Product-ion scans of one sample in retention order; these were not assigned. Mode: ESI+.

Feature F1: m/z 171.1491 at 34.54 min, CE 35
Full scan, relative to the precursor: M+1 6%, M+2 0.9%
73.094 = 400
76.980 = 54
89.989 = 11
92.128 = 17
112.024 = 23
124.167 = 24
130.120 = 513
135.135 = 271
141.814 = 61
143.055 = 158
143.961 = 14
149.991 = 176
153.154 = 999
154.161 = 75

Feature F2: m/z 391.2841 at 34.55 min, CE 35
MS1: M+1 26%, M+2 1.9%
149.050 = 999
167.073 = 238
194.994 = 13
259.073 = 17
259.933 = 59
279.002 = 240
298.965 = 12
324.370 = 19
327.717 = 20
331.010 = 13
336.994 = 11
341.243 = 156
342.222 = 216
344.956 = 15
355.053 = 31
355.992 = 53
358.979 = 35
359.986 = 46
370.715 = 18
373.289 = 66
374.177 = 17

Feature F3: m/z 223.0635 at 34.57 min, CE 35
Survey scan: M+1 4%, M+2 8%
182.957 = 21
205.197 = 12
207.100 = 999
208.091 = 179
209.033 = 98
210.063 = 17

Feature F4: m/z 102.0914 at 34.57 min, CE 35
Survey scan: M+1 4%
60.115 = 530
74.150 = 65
81.639 = 999
85.167 = 20
90.415 = 343

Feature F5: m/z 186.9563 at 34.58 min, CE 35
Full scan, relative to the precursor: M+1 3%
96.999 = 164
114.997 = 306
124.979 = 220
129.024 = 104
135.948 = 18
138.086 = 12
143.026 = 223
145.927 = 999
163.968 = 72
169.121 = 27

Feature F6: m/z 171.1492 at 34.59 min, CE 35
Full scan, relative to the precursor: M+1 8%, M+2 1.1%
72.094 = 999
101.085 = 64
113.016 = 34
126.146 = 53
127.135 = 26
129.943 = 200
135.065 = 21
143.189 = 46
150.196 = 185
151.082 = 11
153.198 = 359
161.891 = 48

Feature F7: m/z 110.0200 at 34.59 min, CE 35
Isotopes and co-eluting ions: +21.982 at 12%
87.652 = 11
89.681 = 999
98.455 = 172

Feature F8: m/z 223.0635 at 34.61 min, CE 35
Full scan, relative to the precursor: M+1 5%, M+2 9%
183.124 = 15
205.179 = 11
207.107 = 999
208.095 = 175
209.002 = 95
210.062 = 18

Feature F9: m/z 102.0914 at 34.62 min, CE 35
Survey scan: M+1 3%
60.142 = 477
74.211 = 50
81.607 = 999
84.260 = 10
85.235 = 18
90.432 = 293

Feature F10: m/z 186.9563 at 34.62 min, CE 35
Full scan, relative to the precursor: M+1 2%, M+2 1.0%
97.051 = 164
115.020 = 336
124.967 = 239
129.070 = 103
136.075 = 16
138.125 = 11
141.070 = 11
143.108 = 223
146.099 = 999
159.163 = 16
163.995 = 87
169.195 = 23

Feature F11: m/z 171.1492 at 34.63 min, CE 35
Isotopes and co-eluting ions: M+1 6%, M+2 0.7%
54.914 = 13
99.020 = 14
109.137 = 154
113.119 = 158
114.082 = 12
115.030 = 77
125.107 = 63
128.138 = 31
129.929 = 755
130.892 = 62
135.146 = 180
139.128 = 33
140.112 = 36
142.157 = 50
143.153 = 82
153.187 = 999
154.147 = 102
156.099 = 198
158.909 = 45

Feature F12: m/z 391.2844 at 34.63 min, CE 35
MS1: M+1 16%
149.014 = 999
167.121 = 291
259.204 = 31
260.105 = 85
260.766 = 61
278.781 = 400
298.886 = 23
299.799 = 10
311.272 = 11
328.157 = 15
342.314 = 208
345.288 = 11
346.251 = 12
348.099 = 16
354.907 = 14
356.088 = 27
358.991 = 31
360.049 = 56
372.652 = 64
373.355 = 69
374.278 = 31

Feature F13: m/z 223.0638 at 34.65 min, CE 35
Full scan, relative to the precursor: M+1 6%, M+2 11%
182.992 = 16
205.196 = 17
207.047 = 999
208.100 = 190
209.039 = 87
210.019 = 17

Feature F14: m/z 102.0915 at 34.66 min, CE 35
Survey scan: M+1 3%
55.988 = 76
89.896 = 999
99.136 = 284

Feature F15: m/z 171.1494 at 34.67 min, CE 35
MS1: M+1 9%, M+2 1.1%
72.098 = 999
73.060 = 72
92.130 = 19
93.981 = 20
95.089 = 25
107.122 = 16
111.132 = 91
113.070 = 39
125.038 = 55
130.025 = 201
141.177 = 20
143.126 = 90
153.147 = 440
159.076 = 28
161.933 = 37

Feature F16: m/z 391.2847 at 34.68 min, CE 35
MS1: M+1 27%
149.037 = 999
167.059 = 269
177.097 = 10
259.715 = 63
265.313 = 11
271.159 = 12
279.013 = 335
298.909 = 27
327.994 = 22
341.238 = 141
342.191 = 213
345.262 = 16
349.233 = 14
350.084 = 13
356.362 = 23
358.914 = 50
360.400 = 16
373.152 = 55
374.251 = 38
379.715 = 13

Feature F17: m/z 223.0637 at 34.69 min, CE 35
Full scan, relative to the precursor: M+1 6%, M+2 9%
183.030 = 13
205.162 = 18
207.094 = 999
208.138 = 140
209.042 = 65
210.127 = 12

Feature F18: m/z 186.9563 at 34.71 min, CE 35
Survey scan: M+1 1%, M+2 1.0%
97.023 = 167
115.056 = 318
125.040 = 224
129.074 = 102
135.951 = 16
138.106 = 20
142.118 = 25
143.008 = 236
146.035 = 999
159.169 = 16
163.955 = 81
169.201 = 17

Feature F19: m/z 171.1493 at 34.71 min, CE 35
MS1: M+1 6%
73.107 = 210
87.101 = 20
90.030 = 18
111.100 = 145
113.097 = 98
113.948 = 20
129.056 = 133
130.068 = 573
137.074 = 44
141.060 = 81
142.940 = 117
153.112 = 999
154.160 = 31
159.186 = 18
161.868 = 303

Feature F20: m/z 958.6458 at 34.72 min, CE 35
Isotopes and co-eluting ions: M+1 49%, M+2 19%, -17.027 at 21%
511.469 = 63
617.669 = 999
623.295 = 834
716.201 = 599
810.123 = 125
895.665 = 578
922.451 = 988
940.209 = 358

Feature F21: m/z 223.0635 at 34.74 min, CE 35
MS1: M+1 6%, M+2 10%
149.174 = 14
183.109 = 18
205.123 = 42
207.038 = 999
208.084 = 192
209.005 = 87
210.052 = 17

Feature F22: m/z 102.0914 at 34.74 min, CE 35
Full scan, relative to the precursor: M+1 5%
60.160 = 431
74.207 = 54
81.593 = 999
85.153 = 18
90.429 = 324

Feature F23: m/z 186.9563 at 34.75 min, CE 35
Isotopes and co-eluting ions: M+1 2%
97.104 = 170
115.110 = 292
125.043 = 235
129.020 = 99
135.950 = 16
138.108 = 21
142.911 = 260
146.017 = 999
159.202 = 16
163.964 = 101
169.111 = 22

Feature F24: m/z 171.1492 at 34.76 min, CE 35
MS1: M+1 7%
89.093 = 999
113.076 = 13
129.979 = 32
135.123 = 13
153.092 = 70

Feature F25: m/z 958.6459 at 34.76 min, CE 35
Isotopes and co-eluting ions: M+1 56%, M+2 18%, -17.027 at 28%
449.341 = 148
599.680 = 90
617.564 = 610
620.712 = 441
634.590 = 501
816.894 = 999
839.377 = 107
878.615 = 180
883.420 = 303
916.109 = 158
940.962 = 652

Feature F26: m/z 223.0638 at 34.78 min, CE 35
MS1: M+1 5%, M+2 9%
182.976 = 23
205.035 = 69
207.045 = 999
208.073 = 192
209.049 = 88
210.093 = 19

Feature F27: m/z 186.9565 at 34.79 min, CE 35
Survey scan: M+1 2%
97.045 = 150
101.061 = 14
115.025 = 285
125.059 = 247
129.026 = 108
136.043 = 23
138.063 = 14
143.021 = 204
146.009 = 999
159.207 = 15
163.908 = 76
169.106 = 18

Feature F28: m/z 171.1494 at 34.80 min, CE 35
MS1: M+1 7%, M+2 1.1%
89.109 = 999
111.091 = 12
129.014 = 13
130.067 = 25
143.089 = 28
150.186 = 21

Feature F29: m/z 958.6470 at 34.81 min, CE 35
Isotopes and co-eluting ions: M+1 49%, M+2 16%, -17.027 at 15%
388.340 = 999
451.484 = 372
600.176 = 306
617.040 = 139
778.139 = 333
876.345 = 400
908.463 = 571
926.221 = 217
940.574 = 624
942.795 = 626

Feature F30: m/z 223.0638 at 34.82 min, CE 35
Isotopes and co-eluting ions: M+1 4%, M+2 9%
183.076 = 16
205.004 = 68
207.058 = 999
208.079 = 185
209.010 = 87
210.073 = 18

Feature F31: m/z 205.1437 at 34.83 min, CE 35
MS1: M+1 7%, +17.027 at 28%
87.110 = 999
115.097 = 13
121.080 = 13
133.096 = 24
135.065 = 47
145.181 = 38
149.134 = 41
151.077 = 13
159.008 = 99
161.046 = 14
163.154 = 162
164.043 = 28
169.147 = 11
177.080 = 301
179.091 = 44
193.184 = 10
194.893 = 15
196.135 = 18

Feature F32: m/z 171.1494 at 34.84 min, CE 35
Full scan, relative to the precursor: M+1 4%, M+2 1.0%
72.059 = 164
89.107 = 999
111.083 = 24
129.118 = 21
130.073 = 36
135.099 = 17
143.133 = 18
153.173 = 53

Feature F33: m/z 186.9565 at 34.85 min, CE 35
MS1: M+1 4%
96.974 = 166
114.986 = 295
125.000 = 240
129.018 = 96
136.080 = 14
138.106 = 20
141.014 = 12
142.172 = 29
143.018 = 225
145.899 = 999
163.995 = 75
169.135 = 18
177.845 = 13

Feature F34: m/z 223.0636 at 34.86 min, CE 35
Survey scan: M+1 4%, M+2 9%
183.050 = 15
205.168 = 43
207.061 = 999
208.138 = 209
209.044 = 71
210.057 = 18

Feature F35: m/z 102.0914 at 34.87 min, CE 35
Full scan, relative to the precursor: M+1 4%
70.068 = 540
71.984 = 372
85.986 = 999

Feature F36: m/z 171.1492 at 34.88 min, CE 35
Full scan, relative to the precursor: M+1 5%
55.078 = 14
101.107 = 185
111.129 = 265
125.145 = 84
126.046 = 27
128.011 = 26
130.088 = 556
135.048 = 76
139.118 = 22
143.162 = 58
153.086 = 999
154.155 = 170
156.071 = 119
160.957 = 12
161.940 = 45
166.103 = 65

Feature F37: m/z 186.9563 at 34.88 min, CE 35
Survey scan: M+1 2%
97.027 = 145
115.010 = 317
125.041 = 251
128.965 = 89
136.067 = 14
138.053 = 15
140.931 = 10
142.876 = 267
145.983 = 999
159.186 = 10
163.883 = 92
169.180 = 25

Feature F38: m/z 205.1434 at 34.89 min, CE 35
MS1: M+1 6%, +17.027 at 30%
87.123 = 999
121.033 = 12
133.078 = 17
135.164 = 81
149.184 = 71
151.174 = 20
159.112 = 151
160.947 = 29
163.066 = 238
164.104 = 25
177.173 = 524
179.086 = 33
187.225 = 63
189.100 = 18
190.017 = 13
192.964 = 16
195.886 = 11

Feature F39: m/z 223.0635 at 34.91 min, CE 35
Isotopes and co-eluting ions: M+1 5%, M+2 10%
183.007 = 20
204.995 = 41
207.076 = 999
208.084 = 197
209.039 = 86
210.023 = 23

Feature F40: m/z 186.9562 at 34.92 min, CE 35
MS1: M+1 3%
96.984 = 148
115.060 = 274
125.054 = 237
128.991 = 98
138.088 = 18
142.957 = 280
145.938 = 999
159.164 = 15
163.953 = 82
168.994 = 12

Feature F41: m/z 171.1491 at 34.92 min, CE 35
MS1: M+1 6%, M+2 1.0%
89.113 = 999
130.091 = 21
153.163 = 39
158.813 = 12

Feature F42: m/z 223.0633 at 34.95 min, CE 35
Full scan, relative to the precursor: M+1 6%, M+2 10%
183.071 = 20
205.108 = 30
207.025 = 999
208.131 = 192
209.056 = 79
210.086 = 16

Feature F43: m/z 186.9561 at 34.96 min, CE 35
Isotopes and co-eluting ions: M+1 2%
96.998 = 141
115.016 = 281
125.073 = 228
129.094 = 98
135.985 = 16
138.152 = 17
143.049 = 206
145.956 = 999
159.141 = 22
163.934 = 80
168.157 = 11
169.188 = 19

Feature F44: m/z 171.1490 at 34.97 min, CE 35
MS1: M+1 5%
83.074 = 22
89.862 = 37
92.025 = 40
93.098 = 38
100.915 = 72
115.000 = 16
125.157 = 91
128.059 = 14
129.048 = 194
130.133 = 295
135.068 = 68
142.995 = 247
148.050 = 18
149.147 = 10
153.147 = 999
155.116 = 32
156.160 = 182
167.827 = 79

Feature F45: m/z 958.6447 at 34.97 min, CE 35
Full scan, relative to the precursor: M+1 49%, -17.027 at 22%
351.230 = 228
578.075 = 532
617.437 = 999
696.462 = 160
821.029 = 343
914.501 = 581
940.214 = 594
942.334 = 407

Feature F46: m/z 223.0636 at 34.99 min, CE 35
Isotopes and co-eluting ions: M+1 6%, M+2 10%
183.063 = 18
205.176 = 26
207.055 = 999
208.131 = 191
209.064 = 81
210.096 = 19

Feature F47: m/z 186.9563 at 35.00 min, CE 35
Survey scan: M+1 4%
88.120 = 37
97.004 = 158
115.081 = 319
125.067 = 254
128.957 = 94
136.070 = 15
138.052 = 17
142.878 = 252
145.918 = 999
159.162 = 12
163.889 = 107
169.134 = 19

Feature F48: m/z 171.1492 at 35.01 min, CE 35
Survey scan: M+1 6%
77.107 = 13
87.049 = 39
90.097 = 10
93.031 = 143
101.064 = 103
111.110 = 179
114.139 = 14
115.076 = 58
129.149 = 164
130.118 = 328
135.160 = 37
136.071 = 43
141.100 = 17
143.066 = 273
149.893 = 159
151.101 = 27
153.199 = 999
154.032 = 124
156.075 = 209
162.126 = 152

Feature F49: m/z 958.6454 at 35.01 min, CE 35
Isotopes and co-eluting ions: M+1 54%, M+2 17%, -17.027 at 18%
288.202 = 140
382.170 = 133
479.010 = 477
655.048 = 142
811.503 = 668
817.595 = 326
860.519 = 999
899.587 = 593
914.401 = 837
939.617 = 238
940.532 = 200
946.309 = 647

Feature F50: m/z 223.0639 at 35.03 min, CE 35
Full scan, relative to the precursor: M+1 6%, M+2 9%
183.043 = 13
205.140 = 27
207.082 = 999
208.144 = 206
209.053 = 85
210.011 = 15

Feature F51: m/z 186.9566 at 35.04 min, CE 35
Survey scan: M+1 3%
88.091 = 39
97.087 = 150
115.075 = 305
124.974 = 273
129.061 = 86
138.099 = 23
143.104 = 221
145.935 = 999
163.972 = 81
169.031 = 13

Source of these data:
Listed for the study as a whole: Physcomitrium patens, blank sample
MS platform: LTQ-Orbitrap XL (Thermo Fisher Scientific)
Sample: organism: Physcomitrium patens; strain: Gransden; tissue: gametophore; treatment: 18O treatment
Title: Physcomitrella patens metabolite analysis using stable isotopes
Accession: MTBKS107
